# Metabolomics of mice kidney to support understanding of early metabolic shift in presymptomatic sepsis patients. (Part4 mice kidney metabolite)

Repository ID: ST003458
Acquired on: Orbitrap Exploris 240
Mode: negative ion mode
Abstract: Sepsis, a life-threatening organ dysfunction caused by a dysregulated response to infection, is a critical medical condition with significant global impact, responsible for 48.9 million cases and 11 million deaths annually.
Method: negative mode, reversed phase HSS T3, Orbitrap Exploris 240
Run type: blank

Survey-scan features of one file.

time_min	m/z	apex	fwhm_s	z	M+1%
1.39	175.942	3.7e4	4	-	-
1.39	185.947	3.6e4	5	-	-
1.39	138.860	3.4e4	4	-	-
1.39	334.838	3.2e4	11	-	-
1.39	193.877	3.1e4	8	-	-
1.39	308.864	2.9e4	10	-	-
1.39	305.870	2.6e4	13	-	-
1.39	461.015	2.6e4	3	-	-
1.39	119.932	2.3e4	8	-	-
1.40	134.988	1.1e5	33	-	-
1.40	126.881	9.8e4	5	-	-
1.40	210.885	7.6e4	3	-	-
1.40	232.931	7.1e4	7	-	-
1.40	128.878	7.0e4	5	-	-
1.40	196.941	6.9e4	10	-	-
1.40	257.914	6.7e4	10	-	-
1.40	349.867	6.3e4	5	-	-
1.40	98.907	6.0e4	5	-	-
1.40	315.085	6.0e4	3	-	-
1.40	183.848	5.5e4	3	-	-
1.40	159.869	5.2e4	5	-	-
1.40	360.082	5.2e4	3	-	-
1.40	212.882	5.1e4	5	-	-
1.40	187.861	4.6e4	5	-	-
1.40	246.955	4.6e4	3	-	-
1.40	248.887	4.3e4	3	-	-
1.40	297.042	4.3e4	3	-	-
1.40	238.858	4.1e4	4	-	-
1.40	152.978	3.9e4	6	-	-
1.40	210.950	3.6e4	5	-	-
1.40	153.900	3.5e4	5	-	-
1.40	339.838	3.5e4	3	-	-
1.40	258.916	3.5e4	5	-	-
1.40	197.890	3.4e4	5	-	-
1.40	189.858	3.3e4	3	-	-
1.40	320.864	2.8e4	13	-	-
1.40	100.905	2.8e4	5	-	-
1.40	185.845	2.7e4	7	-	-
1.40	180.879	2.7e4	2	-	-
1.40	228.960	2.6e4	7	-	-
1.40	174.829	2.3e4	8	-	-
1.41	344.866	7.4e4	13	1	18
1.41	256.955	7.3e4	6	-	-
1.41	164.836	4.9e4	5	-	-
1.41	326.830	3.7e4	12	-	-
1.41	185.884	3.4e4	8	-	-
1.41	136.872	2.9e4	5	-	-
1.41	232.764	2.3e4	5	-	-
1.41	299.919	2.2e4	4	-	-
1.42	229.892	2.8e4	5	-	-
1.42	254.976	2.6e4	3	-	-
1.42	84.991	2.5e4	8	-	-
1.42	183.905	2.4e4	6	-	-
1.43	237.924	5.6e4	3	-	-
1.43	255.840	2.9e4	3	-	-
1.43	253.843	2.5e4	3	-	-
1.44	343.995	6.0e4	27	-	-
1.44	246.965	4.0e4	61	-	-
1.51	102.934	6.7e4	4	-	-
1.51	126.905	2.5e4	54	-	-
1.55	134.895	1.0e5	4	-	-
1.55	99.926	9.9e4	4	-	-
1.55	130.936	8.2e4	4	-	-
1.55	147.947	5.9e4	4	-	-
1.55	98.939	5.9e4	3	-	-
1.55	142.914	5.3e4	7	-	-
1.55	117.929	4.8e4	22	-	-
1.55	83.931	4.4e4	3	-	-
1.55	199.851	4.2e4	4	-	-
1.55	136.892	4.1e4	4	-	-
1.55	86.947	3.9e4	2	-	-
1.55	158.939	3.8e4	8	-	-
1.55	241.914	3.4e4	6	-	-
1.55	191.936	3.3e4	22	-	-
1.56	463.794	1.0e5	30	1	24
1.56	162.893	9.0e4	7	-	-
1.56	240.872	9.0e4	45	-	-
1.56	242.887	8.9e4	156	-	-
1.56	220.909	8.8e4	157	-	-
1.56	498.785	8.3e4	26	1	16
1.56	461.795	8.2e4	4	1	29
1.56	102.934	8.1e4	5	-	-
1.56	469.781	7.3e4	3	-	-
1.56	136.902	6.7e4	14	-	-
1.56	309.856	6.5e4	172	-	-
1.56	159.894	6.4e4	3	-	-
1.56	295.882	6.4e4	45	-	-
1.56	160.893	6.0e4	4	-	-
1.56	156.895	5.8e4	4	-	-
1.56	342.825	4.8e4	4	-	-
1.56	93.909	4.6e4	52	-	-
1.56	213.918	4.3e4	13	-	-
1.56	657.716	4.2e4	12	-	-
1.56	114.918	3.8e4	15	-	-
1.56	432.791	3.3e4	5	-	-
1.56	350.858	3.2e4	4	-	-
1.56	274.960	3.0e4	5	-	-
1.56	158.893	3.0e4	6	-	-
1.56	164.895	2.9e4	9	-	-
1.56	89.941	2.9e4	4	-	-
1.56	221.877	2.8e4	7	-	-
1.56	161.894	2.8e4	8	-	-
1.56	190.888	2.7e4	7	-	-
1.56	147.935	2.7e4	10	-	-
1.56	184.890	2.6e4	3	-	-
1.56	467.787	2.6e4	15	-	-
1.56	188.888	2.3e4	5	-	-
1.56	539.788	2.3e4	5	-	-
1.57	654.720	4.5e4	20	1	63
1.59	126.881	4.4e4	25	-	-
1.63	211.831	3.8e4	96	-	-
1.67	102.934	7.8e4	4	-	-
1.70	163.897	1.0e5	3	-	-
1.70	99.926	9.6e4	3	-	-
1.70	98.939	6.9e4	3	-	-
1.70	200.859	6.4e4	4	-	-
1.70	241.913	5.7e4	3	-	-
1.70	199.851	4.9e4	4	-	-
1.70	212.911	4.1e4	6	-	-
1.70	215.934	2.3e4	16	-	-
1.71	340.855	2.3e4	12	-	-
1.74	217.871	3.3e4	22	-	-
1.76	232.859	3.8e4	156	-	-
1.78	134.895	1.0e5	3	-	-
1.78	98.939	4.7e4	3	-	-
1.78	200.859	4.0e4	3	-	-
1.78	83.931	3.5e4	4	-	-
1.79	210.880	9.5e4	155	-	-
1.79	208.934	2.5e4	16	-	-
1.82	599.717	2.2e4	6	-	-
1.87	118.993	8.7e4	29	-	-
1.87	216.871	5.2e4	35	-	-
1.88	285.853	7.9e4	154	-	-
1.89	177.957	3.2e4	32	-	-
1.90	221.947	6.2e4	40	-	-
1.94	220.814	3.9e4	18	-	-
1.96	167.928	3.0e4	29	-	-
1.98	199.805	1.1e5	29	-	-
1.98	230.843	1.1e5	96	-	-
1.98	177.845	6.1e4	39	-	-
1.98	184.856	4.0e4	98	-	-
1.98	273.827	3.7e4	30	-	-
1.98	218.817	3.6e4	28	-	-
1.98	275.824	3.4e4	18	-	-
1.99	257.819	7.1e4	30	-	-
1.99	201.802	2.8e4	27	-	-
1.99	181.838	2.6e4	18	-	-
2.00	102.934	7.4e4	3	-	-
2.00	179.842	5.2e4	146	-	-
2.00	211.918	5.0e4	31	-	-
2.00	208.837	2.3e4	7	-	-
2.01	126.881	3.8e4	39	-	-
2.01	200.851	3.7e4	48	-	-
2.03	255.861	5.0e4	46	-	-
2.03	186.853	2.3e4	20	-	-
2.06	102.934	6.5e4	5	-	-
2.10	171.947	7.5e4	5	-	-
2.10	201.958	3.7e4	6	-	-
2.10	213.889	2.8e4	3	-	-
2.10	157.968	2.7e4	5	-	-
2.11	216.870	4.5e4	12	-	-
2.22	102.934	8.7e4	9	-	-
2.24	218.867	3.7e4	72	-	-
2.26	217.871	3.0e4	11	-	-
2.28	163.897	1.0e5	16	-	-
2.28	121.904	7.5e4	15	-	-
2.28	147.947	5.6e4	24	-	-
2.29	102.934	8.2e4	5	-	-
2.38	102.934	7.4e4	4	-	-
2.38	114.949	2.4e4	55	-	-
2.44	130.936	9.0e4	26	-	-
2.44	200.859	7.8e4	3	-	-
2.44	241.914	6.5e4	3	-	-
2.44	212.911	4.9e4	3	-	-
2.44	83.931	4.5e4	4	-	-
2.44	261.851	4.5e4	31	-	-
2.44	153.868	3.7e4	6	-	-
2.44	86.947	3.2e4	3	-	-
2.44	174.926	3.2e4	17	-	-
2.44	157.901	2.9e4	3	-	-
2.44	142.929	2.4e4	8	-	-
2.44	251.822	2.3e4	5	-	-
2.45	102.934	8.1e4	6	-	-
2.45	216.870	4.2e4	37	-	-
2.45	502.780	2.5e4	7	-	-
2.49	208.934	2.9e4	13	-	-
2.50	217.871	3.7e4	11	-	-
2.51	257.857	4.2e4	156	-	-
2.56	117.936	4.6e4	28	-	-
2.61	200.859	8.9e4	3	-	-
2.61	98.939	8.3e4	3	-	-
2.61	142.914	7.4e4	14	-	-
2.61	212.911	7.1e4	3	-	-
2.61	199.851	5.4e4	7	-	-
2.61	136.892	4.9e4	3	-	-
2.61	145.923	4.7e4	5	-	-
2.61	186.904	4.4e4	5	-	-
2.61	157.901	4.0e4	4	-	-
2.61	165.894	3.6e4	9	-	-
2.61	241.793	3.5e4	5	-	-
2.61	215.934	3.1e4	5	-	-
2.61	243.790	3.0e4	5	-	-
2.61	135.895	3.0e4	45	-	-
2.61	120.908	3.0e4	11	-	-
2.61	201.957	2.9e4	5	-	-
2.61	132.923	2.9e4	4	-	-
2.61	155.866	2.8e4	5	-	-
2.61	251.822	2.8e4	5	-	-
2.61	114.934	2.6e4	26	-	-
2.61	142.929	2.3e4	13	-	-
2.62	102.934	7.4e4	5	-	-
2.70	212.877	3.7e4	114	-	-
2.71	118.993	9.3e4	57	-	-
2.75	102.934	8.2e4	6	-	-
2.79	217.871	3.9e4	10	-	-
2.84	469.781	4.1e4	111	-	-
2.84	136.905	2.4e4	136	-	-
2.85	102.934	8.2e4	13	-	-
2.86	218.868	3.4e4	23	-	-
2.94	216.872	3.3e4	6	-	-
2.95	484.790	3.0e4	27	-	-
2.96	146.931	4.8e4	37	-	-
3.02	200.859	6.0e4	3	-	-
3.03	102.934	8.6e4	5	-	-
3.03	136.863	2.8e4	22	-	-
3.03	658.716	2.7e4	27	-	-
3.07	611.718	4.1e4	113	-	-
3.08	208.934	3.0e4	33	-	-
3.11	200.859	5.5e4	3	-	-
3.11	202.929	2.5e4	62	-	-
3.19	102.934	8.6e4	8	-	-
3.21	208.935	3.2e4	19	-	-
3.23	102.934	8.7e4	4	-	-
3.27	654.720	4.0e4	70	-	-
3.28	216.871	4.2e4	36	-	-
3.33	216.870	4.5e4	66	-	-
3.33	311.852	2.5e4	71	-	-
3.34	133.907	1.1e5	4	-	-
3.36	200.859	5.8e4	3	-	-
3.36	127.942	3.9e4	9	-	-
3.36	212.911	3.6e4	6	-	-
3.36	153.869	3.3e4	4	-	-
3.36	157.901	2.9e4	5	-	-
3.37	102.934	8.1e4	7	-	-
3.42	126.881	3.7e4	34	-	-
3.42	613.718	2.4e4	20	-	-
3.44	130.936	5.6e4	35	-	-
3.44	145.923	4.0e4	4	-	-
3.47	145.941	4.9e4	113	-	-
3.47	455.786	3.9e4	112	1	28
3.47	171.904	3.0e4	99	-	-
3.52	155.874	7.7e4	15	-	-
3.52	134.865	7.0e4	14	-	-
3.52	157.872	5.4e4	15	-	-
3.53	132.868	8.6e4	15	-	-
3.54	102.934	9.0e4	13	-	-
3.54	453.786	6.8e4	113	-	-
3.54	217.871	3.0e4	5	-	-
3.55	482.790	2.8e4	16	-	-
3.60	208.934	2.7e4	28	-	-
3.63	457.784	2.4e4	104	-	-
3.72	217.871	3.6e4	7	-	-
3.77	218.868	3.5e4	38	-	-
3.77	200.859	2.9e4	20	-	-
3.80	102.934	7.7e4	7	-	-
3.82	332.796	3.0e4	91	-	-
3.82	420.841	2.6e4	42	-	-
3.84	216.871	4.2e4	21	-	-
3.85	157.872	4.9e4	3	-	-
3.87	217.871	3.0e4	11	-	-
3.93	102.934	8.5e4	13	-	-
3.99	117.936	5.5e4	76	-	-
3.99	168.836	3.4e4	11	-	-
4.00	203.889	5.8e4	24	-	-
4.00	136.863	4.9e4	8	-	-
4.00	208.935	3.6e4	6	-	-
4.00	560.939	3.2e4	5	-	-
4.00	157.931	3.1e4	11	-	-
4.00	448.005	3.0e4	8	-	-
4.00	320.864	2.6e4	11	-	-
4.00	593.936	2.5e4	7	-	-
4.00	411.016	2.4e4	5	-	-
4.00	389.036	2.4e4	5	-	-
4.00	338.830	2.3e4	8	-	-
4.00	248.887	2.3e4	11	-	-
4.01	298.050	1.1e5	5	-	-
4.01	343.031	9.8e4	6	1	18
4.01	158.908	9.6e4	22	-	-
4.01	213.918	9.2e4	7	-	-
4.01	302.063	7.7e4	5	-	-
4.01	103.920	7.4e4	114	-	-
4.01	229.937	4.3e4	8	-	-
4.01	288.081	4.0e4	6	-	-
4.01	288.021	3.8e4	5	-	-
4.01	185.947	3.7e4	8	-	-
4.01	751.867	2.9e4	7	-	-
4.01	273.048	2.8e4	4	-	-
4.01	589.942	2.5e4	7	-	-
4.03	294.088	1.1e5	5	-	-
4.03	378.229	1.0e5	3	1	13
4.03	302.989	9.6e4	5	-	-
4.03	232.931	8.5e4	10	-	-
4.03	520.375	7.3e4	3	-	-
4.03	475.376	7.3e4	2	-	-
4.03	702.096	6.4e4	4	1	37
4.03	424.235	5.9e4	3	-	-
4.03	543.157	5.3e4	4	-	-
4.03	398.005	5.3e4	5	-	-
4.03	432.011	5.3e4	5	-	-
4.03	589.369	5.1e4	3	-	-
4.03	397.214	5.1e4	3	-	-
4.03	233.051	5.0e4	4	-	-
4.03	223.072	4.9e4	5	-	-
4.03	638.309	4.5e4	3	-	-
4.03	106.944	4.4e4	21	-	-
4.03	393.202	4.3e4	3	-	-
4.03	309.070	4.3e4	5	-	-
4.03	397.277	4.1e4	3	-	-
4.03	383.232	3.9e4	4	-	-
4.03	89.941	3.7e4	7	-	-
4.03	278.049	3.7e4	3	-	-
4.03	143.952	3.5e4	8	-	-
4.03	287.076	3.3e4	3	-	-
4.03	442.016	3.3e4	5	-	-
4.03	266.023	3.2e4	3	-	-
4.03	533.129	3.1e4	4	-	-
4.03	443.220	2.9e4	3	-	-
4.03	141.936	2.7e4	9	-	-
4.03	256.119	2.6e4	5	-	-
4.03	562.204	2.6e4	3	-	-
4.03	297.044	2.3e4	3	-	-
4.03	474.370	2.2e4	3	-	-
4.04	493.211	1.1e5	4	-	-
4.04	118.993	1.1e5	136	-	-
4.04	300.992	8.8e4	5	-	-
4.04	378.212	7.8e4	3	-	-
4.04	240.076	7.1e4	4	-	-
4.04	403.008	6.7e4	6	-	-
4.04	188.941	5.9e4	9	-	-
4.04	335.229	5.7e4	3	-	-
4.04	326.206	5.6e4	3	-	-
4.04	484.189	5.5e4	5	-	-
4.04	140.150	5.1e4	5	-	-
4.04	416.201	4.9e4	3	-	-
4.04	447.206	4.3e4	3	-	-
4.04	424.217	4.3e4	3	-	-
4.04	369.189	4.2e4	4	-	-
4.04	327.084	4.0e4	5	-	-
4.04	377.223	3.1e4	3	-	-
4.04	230.047	3.1e4	5	-	-
4.04	434.011	2.9e4	6	-	-
4.04	539.163	2.5e4	3	-	-
4.04	193.877	2.5e4	6	-	-
4.04	258.085	2.3e4	5	-	-
4.04	186.934	2.3e4	10	-	-
4.04	335.055	2.3e4	3	-	-
4.05	274.037	6.2e4	5	-	-
4.05	87.925	5.2e4	27	-	-
4.05	330.072	4.1e4	5	-	-
4.05	443.005	3.5e4	5	-	-
4.05	283.060	3.5e4	5	-	-
4.05	548.939	3.0e4	7	-	-
4.05	221.025	3.0e4	5	-	-
4.05	304.985	2.9e4	5	-	-
4.05	187.861	2.4e4	8	-	-
4.05	605.939	2.3e4	5	-	-
4.06	352.053	5.4e4	5	-	-
4.06	170.833	5.3e4	11	-	-
4.06	398.059	3.3e4	5	-	-
4.06	264.009	3.0e4	5	-	-
4.06	400.068	2.5e4	5	-	-
4.07	175.942	4.0e4	9	-	-
4.09	169.907	7.2e4	16	-	-
4.11	141.913	7.3e4	261	-	-
4.11	145.881	6.0e4	86	-	-
4.11	147.947	3.6e4	9	-	-
4.12	163.897	5.4e4	10	-	-
4.13	143.884	9.7e4	86	-	-
4.13	101.934	9.2e4	9	-	-
4.13	115.921	8.2e4	9	-	-
4.13	134.895	6.9e4	9	-	-
4.13	99.926	6.5e4	7	-	-
4.13	130.936	5.4e4	10	-	-
4.13	121.904	4.3e4	7	-	-
4.13	261.851	4.2e4	7	-	-
4.13	241.914	3.6e4	7	-	-
4.13	142.914	3.6e4	9	-	-
4.13	98.939	3.0e4	9	-	-
4.13	199.851	2.9e4	9	-	-
4.13	212.911	2.6e4	9	-	-
4.13	174.926	2.3e4	8	-	-
4.14	127.942	2.4e4	12	-	-
4.16	212.877	3.1e4	26	-	-
4.17	102.934	8.8e4	6	-	-
4.17	171.879	6.0e4	86	-	-
4.17	496.790	5.4e4	87	1	32
4.17	342.825	4.0e4	39	-	-
4.17	461.795	3.2e4	14	-	-
4.17	200.859	2.4e4	9	-	-
4.18	463.793	5.2e4	19	1	32
